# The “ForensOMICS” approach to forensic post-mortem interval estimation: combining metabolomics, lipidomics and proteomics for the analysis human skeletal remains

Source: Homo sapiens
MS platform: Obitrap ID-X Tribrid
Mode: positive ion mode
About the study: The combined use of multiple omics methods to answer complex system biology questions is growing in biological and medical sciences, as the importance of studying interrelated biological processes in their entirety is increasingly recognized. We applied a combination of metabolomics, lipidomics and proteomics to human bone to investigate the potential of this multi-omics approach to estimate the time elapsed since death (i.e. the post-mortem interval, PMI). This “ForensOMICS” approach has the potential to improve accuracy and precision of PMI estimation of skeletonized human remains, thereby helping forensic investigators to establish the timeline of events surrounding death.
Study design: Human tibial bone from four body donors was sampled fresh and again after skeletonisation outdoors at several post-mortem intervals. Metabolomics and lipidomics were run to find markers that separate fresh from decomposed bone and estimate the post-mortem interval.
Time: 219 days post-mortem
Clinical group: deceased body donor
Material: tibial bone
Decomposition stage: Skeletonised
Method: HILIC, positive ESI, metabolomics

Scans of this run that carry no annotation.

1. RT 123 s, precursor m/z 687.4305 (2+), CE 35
peak_mz RelativeIntensity
133.085 62
173.460 100
177.111 15
201.337 10
264.290 10
266.700 11
269.664 11
279.835 11
293.134 11
450.335 13
568.934 12
690.513 11
907.686 13
1346.982 12

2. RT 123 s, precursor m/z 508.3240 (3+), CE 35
peak_mz RelativeIntensity
133.085 100
173.454 12
173.463 58
175.096 11
177.111 62
199.124 24
220.172 11
221.138 33
221.639 13
243.151 19
376.376 10
635.383 15
740.468 10
798.221 11

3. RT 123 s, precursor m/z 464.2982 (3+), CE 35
peak_mz RelativeIntensity
133.085 100
147.355 12
147.363 14
147.374 10
173.463 10
175.095 10
177.111 57
199.124 24
221.138 28
309.187 9
327.199 10
441.266 10
446.292 10
447.403 17

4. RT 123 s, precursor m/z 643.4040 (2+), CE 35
peak_mz RelativeIntensity
133.085 69
173.454 18
173.463 100
177.112 35
198.009 10
199.125 11
207.785 9
221.137 15
288.034 10
291.498 10
469.798 10
574.169 10
817.724 11
818.597 11

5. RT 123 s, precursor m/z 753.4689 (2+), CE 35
peak_mz RelativeIntensity
133.085 100
173.454 22
173.463 98
175.096 13
177.111 57
199.124 17
221.138 22
251.664 18
565.255 12
745.456 13
753.469 22
1048.643 20
1136.692 14
1312.799 14

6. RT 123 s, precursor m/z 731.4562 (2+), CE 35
peak_mz RelativeIntensity
133.085 81
173.457 100
173.466 38
177.112 36
221.138 35
353.215 18
374.531 17
394.398 18
426.567 17
442.327 19
484.719 17
557.367 17
586.001 17
709.511 17

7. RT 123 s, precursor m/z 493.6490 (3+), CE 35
peak_mz RelativeIntensity
133.085 100
173.457 31
173.466 13
177.111 47
177.613 7
199.125 20
221.138 28
265.164 9
336.803 8
363.787 6
381.800 8
426.797 9
471.794 13
489.805 19

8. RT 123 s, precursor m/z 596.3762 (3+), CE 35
peak_mz RelativeIntensity
155.098 13
173.454 44
173.464 100
177.112 54
199.125 31
207.639 13
221.137 52
229.651 13
309.190 13
579.482 12
667.596 12
746.999 12
1062.604 12
1434.035 14

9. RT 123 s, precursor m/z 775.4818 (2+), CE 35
peak_mz RelativeIntensity
133.085 100
147.334 18
147.342 16
147.353 20
147.361 20
147.371 19
173.461 28
177.111 37
221.137 17
261.187 16
342.660 17
569.224 16
797.887 16
1255.987 17

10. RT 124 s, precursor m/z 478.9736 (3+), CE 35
peak_mz RelativeIntensity
133.085 100
146.093 8
155.098 7
173.460 8
177.111 55
199.124 19
221.137 42
243.150 12
243.652 7
283.174 7
353.216 8
696.437 8
729.708 7
740.461 7

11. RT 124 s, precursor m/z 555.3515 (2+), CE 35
peak_mz RelativeIntensity
124.080 7
133.085 100
155.432 8
173.455 39
173.465 60
177.111 29
199.124 10
221.137 20
243.150 8
432.895 9
597.072 8
653.221 7
898.844 7
916.563 11

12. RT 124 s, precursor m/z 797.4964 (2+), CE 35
peak_mz RelativeIntensity
133.085 87
173.459 100
175.096 11
177.111 48
199.124 15
201.403 11
221.138 17
229.651 13
309.191 14
492.883 10
781.332 14
788.979 12
797.495 23
1357.820 12

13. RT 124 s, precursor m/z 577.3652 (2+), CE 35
peak_mz RelativeIntensity
133.085 100
147.336 9
147.355 14
147.365 11
147.374 11
173.456 14
173.464 12
176.089 8
177.111 33
199.125 18
221.138 27
225.441 11
229.651 11
394.664 9

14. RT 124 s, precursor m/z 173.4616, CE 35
peak_mz RelativeIntensity
55.934 60
62.005 46
95.011 51
97.038 47
100.076 100
101.079 58
109.065 43
114.971 50
166.162 49

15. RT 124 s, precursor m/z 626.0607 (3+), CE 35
peak_mz RelativeIntensity
151.135 14
173.456 100
173.466 52
177.111 47
221.505 17
222.366 16
232.936 17
242.869 18
245.970 16
307.425 17
353.216 18
355.315 17
491.340 21
740.729 20

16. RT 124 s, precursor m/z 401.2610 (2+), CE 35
peak_mz RelativeIntensity
87.044 15
89.059 100
102.067 11
133.085 94
155.098 10
173.463 78
177.112 49
199.124 16
221.137 13
298.300 10
384.234 14
520.012 9
591.356 11
639.024 10

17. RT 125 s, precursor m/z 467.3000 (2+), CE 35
peak_mz RelativeIntensity
102.067 12
133.085 100
173.457 17
173.464 17
177.111 41
199.124 24
221.138 17
241.444 11
313.272 42
314.276 18
405.117 11
450.267 13
789.460 11
822.502 11

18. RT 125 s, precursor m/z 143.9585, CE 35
peak_mz RelativeIntensity
56.049 100
57.035 29
63.970 29
63.981 38
75.945 35
79.869 27
88.112 38
98.096 37
116.971 54

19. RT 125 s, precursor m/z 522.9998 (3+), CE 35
peak_mz RelativeIntensity
131.070 6
133.085 100
173.453 8
173.462 39
177.111 56
199.124 15
221.137 40
221.640 6
243.151 15
251.664 8
265.164 7
327.200 7
591.356 8
916.564 6

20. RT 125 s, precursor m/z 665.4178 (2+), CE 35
peak_mz RelativeIntensity
133.085 100
134.088 10
173.455 18
173.464 43
177.111 41
199.125 21
221.137 29
243.150 13
265.163 9
916.565 7
943.563 10
1049.641 8
1092.670 10
1136.696 8

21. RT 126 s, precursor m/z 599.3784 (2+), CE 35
peak_mz RelativeIntensity
133.085 100
155.098 7
173.456 25
173.465 19
177.111 41
199.124 15
221.137 29
236.851 8
243.151 9
337.275 8
371.543 7
506.907 8
872.539 11
1186.263 9

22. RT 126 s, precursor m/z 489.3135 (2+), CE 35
peak_mz RelativeIntensity
133.085 100
134.089 17
147.341 19
147.350 27
147.360 25
173.459 40
177.112 42
196.693 18
199.124 22
221.138 29
308.166 19
350.834 21
421.865 18
428.259 16

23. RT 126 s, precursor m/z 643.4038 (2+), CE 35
peak_mz RelativeIntensity
117.091 12
133.085 100
173.454 10
173.463 63
177.111 44
199.124 12
221.137 35
221.639 11
243.151 12
635.393 13
643.406 8
872.539 13
1005.632 9
1049.644 9

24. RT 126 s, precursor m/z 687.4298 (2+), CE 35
peak_mz RelativeIntensity
133.085 100
173.454 16
173.464 56
177.112 42
199.124 9
221.137 23
309.190 10
353.217 13
643.805 9
679.418 15
860.762 9
1048.638 11
1075.626 9
1100.642 8

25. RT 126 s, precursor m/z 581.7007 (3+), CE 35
peak_mz RelativeIntensity
173.458 100
177.111 74
199.124 27
214.785 12
221.138 49
221.395 15
243.151 21
269.623 13
353.216 23
361.975 16
590.951 16
610.417 14
621.015 13
765.672 13

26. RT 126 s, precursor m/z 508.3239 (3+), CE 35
peak_mz RelativeIntensity
133.085 100
147.341 14
147.350 15
147.359 19
147.370 13
173.460 17
177.111 57
199.125 22
221.138 45
491.285 14
491.430 35
723.432 13
841.955 13
1474.750 13

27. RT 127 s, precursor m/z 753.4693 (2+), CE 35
peak_mz RelativeIntensity
133.085 86
173.457 100
173.467 25
177.111 37
179.763 14
248.639 13
252.877 14
285.744 14
570.383 17
638.299 16
746.404 18
973.636 16
1107.375 16
1425.639 16

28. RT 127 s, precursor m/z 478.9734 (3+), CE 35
peak_mz RelativeIntensity
133.085 100
147.348 46
147.358 49
147.367 52
147.377 41
173.460 78
177.111 90
221.137 49
240.377 37
245.932 35
297.611 41
489.420 34
944.755 47
1054.030 37

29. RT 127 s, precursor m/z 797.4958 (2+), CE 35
peak_mz RelativeIntensity
133.085 52
173.457 100
173.466 44
177.112 23
177.965 24
180.277 20
262.885 24
392.618 22
425.955 26
598.823 24
680.917 24
775.650 25
787.569 23
1415.296 26

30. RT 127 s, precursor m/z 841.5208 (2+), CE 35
peak_mz RelativeIntensity
147.340 68
147.348 71
147.358 100
147.366 73
173.463 70
342.429 56
441.426 56
695.166 61
959.689 61
1036.341 63
1076.364 54
1195.615 67
1523.648 63
1575.498 55

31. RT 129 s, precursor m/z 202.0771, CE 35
peak_mz RelativeIntensity
60.942 3
67.045 3
67.097 3
70.007 3
84.894 3
184.075 6
202.077 100

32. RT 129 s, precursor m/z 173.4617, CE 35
peak_mz RelativeIntensity
55.934 100
100.075 43
101.922 45
114.971 76
128.070 88
128.950 51

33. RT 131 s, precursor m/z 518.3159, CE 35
peak_mz RelativeIntensity
87.044 100
89.059 98
93.987 39
124.893 32

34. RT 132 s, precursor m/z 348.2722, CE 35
peak_mz RelativeIntensity
60.616 27
63.707 27
67.275 28
73.084 35
88.662 30
147.512 32
157.753 30
173.464 100
194.210 30
344.957 32

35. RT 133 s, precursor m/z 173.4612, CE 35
peak_mz RelativeIntensity
52.465 20
55.934 53
64.655 20
75.711 23
91.054 27
114.971 33
121.520 24
122.206 20
129.376 21
129.791 23
173.459 100

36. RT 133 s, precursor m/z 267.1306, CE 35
peak_mz RelativeIntensity
90.018 10
98.984 57
105.097 10
174.106 9
267.131 100

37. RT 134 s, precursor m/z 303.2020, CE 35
peak_mz RelativeIntensity
59.060 100
72.924 9
83.866 9
137.910 10

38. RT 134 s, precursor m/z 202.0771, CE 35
peak_mz RelativeIntensity
57.980 3
97.862 3
144.187 3
158.977 3
161.040 3
202.077 100

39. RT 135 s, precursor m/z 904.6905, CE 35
peak_mz RelativeIntensity
93.887 48
97.951 56
133.086 77
172.080 83
371.033 86
411.305 99
504.417 100

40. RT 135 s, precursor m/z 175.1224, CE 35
peak_mz RelativeIntensity
54.986 15
87.044 43
91.054 31
98.984 21
103.054 23
105.069 57
157.883 19
175.122 100

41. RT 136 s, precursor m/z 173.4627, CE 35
peak_mz RelativeIntensity
51.052 51
55.934 100
91.054 57
95.060 76
105.977 47
107.013 45
159.956 46

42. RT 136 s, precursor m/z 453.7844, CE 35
peak_mz RelativeIntensity
70.912 49
84.092 48
87.074 52
89.059 61
90.058 44
111.848 45
141.062 43
318.792 75
363.790 100
408.788 58
431.669 52

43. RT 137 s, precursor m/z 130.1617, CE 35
peak_mz RelativeIntensity
88.112 80
130.159 100

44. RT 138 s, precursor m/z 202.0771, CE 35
peak_mz RelativeIntensity
84.939 4
101.116 3
103.964 3
105.871 4
202.077 100

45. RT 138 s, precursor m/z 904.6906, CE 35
peak_mz RelativeIntensity
93.035 42
94.926 38
95.024 41
109.879 47
133.085 65
179.988 100
317.334 94
395.154 84
546.411 92

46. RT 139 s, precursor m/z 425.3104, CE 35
peak_mz RelativeIntensity
75.062 98
98.058 84
114.960 98
131.984 89
311.354 82
387.434 100

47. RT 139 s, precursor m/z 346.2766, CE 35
peak_mz RelativeIntensity
75.026 71
93.036 100
117.072 50
209.775 31
267.314 30
304.230 96
319.141 33
322.802 37

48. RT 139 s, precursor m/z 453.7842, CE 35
peak_mz RelativeIntensity
97.014 80
118.112 59
157.957 69
209.164 100
210.148 88
218.814 60
282.883 67
309.075 72
318.789 93
327.709 67

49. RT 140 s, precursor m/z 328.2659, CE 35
peak_mz RelativeIntensity
67.093 24
75.026 50
89.059 31
93.036 65
98.984 100
117.072 48

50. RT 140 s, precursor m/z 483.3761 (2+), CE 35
peak_mz RelativeIntensity
133.085 78
145.744 37
147.354 64
147.363 65
147.372 39
173.461 100
177.111 50
181.001 43
200.276 37
221.138 41
229.375 37
283.174 65
341.858 51
352.717 44

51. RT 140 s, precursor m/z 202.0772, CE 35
peak_mz RelativeIntensity
63.030 3
72.073 3
95.077 3
202.077 100

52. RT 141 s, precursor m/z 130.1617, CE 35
peak_mz RelativeIntensity
88.112 79
130.158 100

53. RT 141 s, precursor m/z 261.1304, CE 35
peak_mz RelativeIntensity
63.903 9
76.085 9
96.095 10
100.112 17
113.064 10
150.997 9
257.282 9
261.130 100

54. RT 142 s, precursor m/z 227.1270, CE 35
peak_mz RelativeIntensity
84.080 26
100.112 48
128.070 100
168.108 26
214.218 27

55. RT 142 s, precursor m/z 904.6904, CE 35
peak_mz RelativeIntensity
94.106 28
96.913 26
103.134 26
111.915 28
133.085 100
159.079 37
175.224 47
253.968 43
482.586 47
697.383 49
888.661 65

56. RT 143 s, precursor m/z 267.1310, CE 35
peak_mz RelativeIntensity
67.992 11
67.994 12
98.984 97
181.022 13
206.765 12
229.845 15
267.131 100

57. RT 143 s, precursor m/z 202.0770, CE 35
peak_mz RelativeIntensity
115.880 3
202.077 100

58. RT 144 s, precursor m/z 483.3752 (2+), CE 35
peak_mz RelativeIntensity
133.085 100
147.345 36
147.354 53
147.363 52
147.373 62
147.381 32
173.456 49
173.464 58
177.111 32
284.177 72
329.743 33
397.586 31
605.896 34
689.943 36

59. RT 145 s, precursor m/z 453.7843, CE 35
peak_mz RelativeIntensity
128.021 57
209.164 61
298.894 57
299.108 53
308.806 75
318.791 75
336.165 60
362.338 56
435.330 100

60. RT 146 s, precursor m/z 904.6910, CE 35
peak_mz RelativeIntensity
107.887 54
115.923 64
121.046 58
124.886 71
126.084 64
133.084 60
163.962 70
287.080 99
320.108 89
450.105 92
758.733 100

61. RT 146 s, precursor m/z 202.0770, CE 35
peak_mz RelativeIntensity
58.065 3
60.960 3
71.915 2
87.007 3
202.077 100

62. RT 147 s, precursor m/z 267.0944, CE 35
peak_mz RelativeIntensity
85.115 19
98.984 100
139.881 22
187.992 25
196.057 26
200.995 24
219.844 23
224.110 21
249.196 39
267.094 75

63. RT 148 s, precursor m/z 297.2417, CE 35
peak_mz RelativeIntensity
59.060 100
60.041 26
61.978 25
94.021 24
109.115 23
214.948 29
255.879 27

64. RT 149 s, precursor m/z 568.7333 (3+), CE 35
peak_mz RelativeIntensity
147.339 70
147.348 51
147.358 100
147.365 62
147.375 49
173.457 49
173.464 67
183.765 51
215.734 49
229.731 50
272.643 52
321.922 49
551.450 65
1249.040 60

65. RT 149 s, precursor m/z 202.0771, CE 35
peak_mz RelativeIntensity
55.010 3
71.019 4
74.013 4
77.030 4
92.102 3
189.073 3
202.077 100

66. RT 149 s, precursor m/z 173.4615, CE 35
peak_mz RelativeIntensity
52.126 23
59.410 26
61.342 28
64.178 26
66.673 24
71.067 23
74.610 29
84.571 25
139.718 25
149.190 31
173.462 100

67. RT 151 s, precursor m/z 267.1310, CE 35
peak_mz RelativeIntensity
77.879 11
97.858 10
98.984 57
159.184 9
165.998 10
249.195 14
267.131 100

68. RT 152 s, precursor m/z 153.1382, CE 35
peak_mz RelativeIntensity
52.941 9
52.983 11
78.099 11
94.922 11
110.083 13
135.054 13
137.879 10
153.138 100

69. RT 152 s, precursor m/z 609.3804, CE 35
peak_mz RelativeIntensity
89.059 72
105.070 48
133.085 55
166.183 43
178.157 45
426.509 43
502.027 47
511.489 100
597.591 38
602.553 43

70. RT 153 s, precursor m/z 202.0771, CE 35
peak_mz RelativeIntensity
54.052 3
58.998 3
62.000 3
202.077 100

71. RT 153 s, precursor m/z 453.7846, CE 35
peak_mz RelativeIntensity
89.059 100
170.862 67
194.167 68
239.149 72
345.371 68
352.931 69
363.787 99
372.805 70
426.797 71

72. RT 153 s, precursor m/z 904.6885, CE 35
peak_mz RelativeIntensity
107.089 39
133.085 100
138.855 41
139.967 56
193.180 45
244.010 55
879.164 63
888.668 84

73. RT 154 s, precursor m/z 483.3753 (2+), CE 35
peak_mz RelativeIntensity
133.085 39
149.799 12
173.459 100
177.111 18
208.251 12
215.556 12
241.289 12
243.152 13
243.988 13
361.026 13
368.343 13
446.093 13
919.238 13
952.150 15

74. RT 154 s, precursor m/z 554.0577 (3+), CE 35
peak_mz RelativeIntensity
171.765 18
173.458 100
174.779 17
177.111 25
285.613 23
330.550 23
336.677 20
355.069 39
376.451 21
603.532 21
637.644 21
734.857 19
762.361 20
836.080 20

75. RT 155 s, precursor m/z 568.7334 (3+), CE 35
peak_mz RelativeIntensity
147.336 44
147.344 62
147.354 59
147.363 74
147.371 58
173.460 65
177.112 54
221.137 73
364.854 45
406.419 45
461.092 43
551.449 100
1150.337 53
1474.930 52

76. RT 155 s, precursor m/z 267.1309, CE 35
peak_mz RelativeIntensity
98.984 74
107.010 11
109.919 11
135.956 12
201.056 12
254.203 12
267.130 100

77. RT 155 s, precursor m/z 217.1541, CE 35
peak_mz RelativeIntensity
55.054 100
63.094 60
71.892 70
87.090 52
217.153 84

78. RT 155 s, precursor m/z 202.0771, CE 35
peak_mz RelativeIntensity
75.889 3
78.066 3
89.092 3
132.042 3
147.840 3
202.077 100

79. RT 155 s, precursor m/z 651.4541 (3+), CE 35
peak_mz RelativeIntensity
163.651 7
173.461 100
235.862 8
310.607 9
365.553 10
374.173 9
443.264 10
509.155 11
553.537 25
690.154 9
1068.938 9
1088.387 10
1266.948 11
1728.162 11

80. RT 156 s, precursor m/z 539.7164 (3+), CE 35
peak_mz RelativeIntensity
146.894 6
156.031 8
173.460 100
177.111 13
182.093 7
219.561 8
221.137 8
327.200 8
330.540 8
358.828 8
363.513 8
443.509 8
730.172 9
1014.219 10

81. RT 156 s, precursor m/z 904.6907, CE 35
peak_mz RelativeIntensity
96.005 41
133.085 100
150.165 70
202.056 72
217.829 76
513.318 84
558.467 78
681.180 74
712.993 98
885.724 82

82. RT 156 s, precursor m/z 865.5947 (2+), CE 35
peak_mz RelativeIntensity
171.376 20
173.461 100
250.328 25
255.655 23
309.633 21
446.897 24
450.961 29
488.951 26
921.487 26
1149.597 25
1163.786 24
1226.619 28

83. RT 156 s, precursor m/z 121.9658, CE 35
peak_mz RelativeIntensity
75.929 61
80.049 77
94.048 100
96.998 59
98.011 59

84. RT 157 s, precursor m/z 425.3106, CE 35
peak_mz RelativeIntensity
66.403 41
76.557 45
80.584 44
89.200 44
100.702 46
125.607 44
147.340 45
147.349 91
147.358 100
147.367 73
147.376 60
173.458 79
173.466 41
364.518 44

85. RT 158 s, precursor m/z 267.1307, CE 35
peak_mz RelativeIntensity
67.883 10
68.914 11
98.984 39
127.967 11
185.976 11
209.877 12
228.841 10
267.131 100

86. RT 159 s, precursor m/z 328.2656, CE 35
peak_mz RelativeIntensity
72.907 19
75.026 41
93.036 90
98.984 100
133.085 21
269.981 24
304.229 23
320.122 26

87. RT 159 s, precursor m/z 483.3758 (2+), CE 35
peak_mz RelativeIntensity
133.085 29
173.452 21
173.461 100
177.112 25
204.357 12
229.211 14
236.416 13
240.947 14
266.614 12
416.380 15
455.645 13
648.596 13
717.852 14
795.987 14

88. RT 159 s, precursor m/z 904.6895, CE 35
peak_mz RelativeIntensity
110.960 43
114.999 37
120.998 57
133.085 100
160.901 55
203.146 53
429.520 85
621.357 67
889.357 64

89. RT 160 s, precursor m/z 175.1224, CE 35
peak_mz RelativeIntensity
64.030 16
67.101 16
73.062 16
87.044 41
105.069 26
135.864 15
175.122 100

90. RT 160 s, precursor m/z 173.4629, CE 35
peak_mz RelativeIntensity
70.045 100
101.864 85
166.038 94

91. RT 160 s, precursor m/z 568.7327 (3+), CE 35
peak_mz RelativeIntensity
173.462 100
177.112 24
192.475 15
408.069 14
439.341 14
551.450 27
762.363 16
833.334 16
1700.519 18
